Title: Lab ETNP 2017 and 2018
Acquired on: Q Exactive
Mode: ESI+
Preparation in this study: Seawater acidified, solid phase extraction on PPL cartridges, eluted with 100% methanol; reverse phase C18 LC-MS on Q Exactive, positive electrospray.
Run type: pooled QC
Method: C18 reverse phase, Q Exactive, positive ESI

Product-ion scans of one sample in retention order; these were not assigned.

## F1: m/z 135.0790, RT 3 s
83.024:3 84.032:11 93.045:100 94.053:65 95.060:2 135.079:60

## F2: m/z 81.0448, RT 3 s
79.055:10 81.045:100

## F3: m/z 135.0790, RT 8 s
83.024:3 84.032:12 93.045:100 94.053:64 95.060:3 135.079:58

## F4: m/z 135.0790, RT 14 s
83.024:3 84.032:11 93.045:100 94.053:65 95.060:2 135.079:58

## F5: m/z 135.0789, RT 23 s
83.024:3 84.032:12 93.045:100 94.052:64 95.060:2 135.079:58

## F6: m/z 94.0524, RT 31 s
80.035:100 82.014:21 89.040:4

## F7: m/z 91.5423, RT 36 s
80.035:100 82.014:22 83.885:7

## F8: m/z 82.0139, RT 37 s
80.035:100 82.014:24

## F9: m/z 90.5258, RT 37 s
79.018:100 88.023:77 88.871:35

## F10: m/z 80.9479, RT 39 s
79.054:2 80.948:100

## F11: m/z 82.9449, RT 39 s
80.034:3 82.945:100

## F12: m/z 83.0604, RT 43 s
80.035:3 83.060:100

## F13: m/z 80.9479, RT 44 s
79.054:6 80.948:100

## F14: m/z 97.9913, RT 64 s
87.004:100

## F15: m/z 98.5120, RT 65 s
79.054:27 81.034:58 81.070:35 87.004:100

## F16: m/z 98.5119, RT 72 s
79.055:59 81.034:63 81.070:29 87.004:100

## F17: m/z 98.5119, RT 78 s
81.034:52 87.004:100 97.007:23

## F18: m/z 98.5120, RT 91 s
81.034:76 82.029:18 87.004:100 97.008:24

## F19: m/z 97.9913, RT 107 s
87.004:100

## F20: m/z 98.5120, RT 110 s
75.952:16 81.034:37 81.070:16 87.004:100

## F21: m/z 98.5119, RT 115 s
81.034:47 87.004:100 90.948:23

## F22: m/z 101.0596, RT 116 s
83.049:16 101.060:100

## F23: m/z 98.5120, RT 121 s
81.034:84 87.004:100

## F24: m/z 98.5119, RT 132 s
79.054:100 81.034:89 81.070:65 87.004:97

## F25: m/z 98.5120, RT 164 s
81.034:100

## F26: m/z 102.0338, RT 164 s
79.018:100 88.023:57 97.028:3

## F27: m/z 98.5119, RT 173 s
81.034:86 81.070:91 82.029:82 87.004:100 93.046:78

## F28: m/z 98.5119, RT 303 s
79.054:100 81.033:14 81.070:71 86.036:14

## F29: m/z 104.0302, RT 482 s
81.015:100 90.020:51

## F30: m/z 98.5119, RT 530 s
85.867:85 89.929:100 94.082:96

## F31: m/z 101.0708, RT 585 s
82.904:5 101.071:100

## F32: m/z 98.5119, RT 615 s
98.071:100 98.096:4 98.984:68

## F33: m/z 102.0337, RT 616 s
79.018:100 88.023:53

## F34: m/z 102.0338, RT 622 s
79.018:100 88.023:52

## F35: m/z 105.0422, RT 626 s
79.055:17 95.049:100 103.054:15 105.045:18

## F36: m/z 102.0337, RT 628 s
79.018:100 80.095:7 88.023:56 93.963:6

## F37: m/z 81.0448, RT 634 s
79.055:34 81.045:100

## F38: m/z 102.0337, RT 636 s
76.878:10 79.018:100 88.023:46 97.029:14

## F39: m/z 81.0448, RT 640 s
79.054:16 81.045:100

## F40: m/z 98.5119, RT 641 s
81.045:100 81.070:5 82.065:10
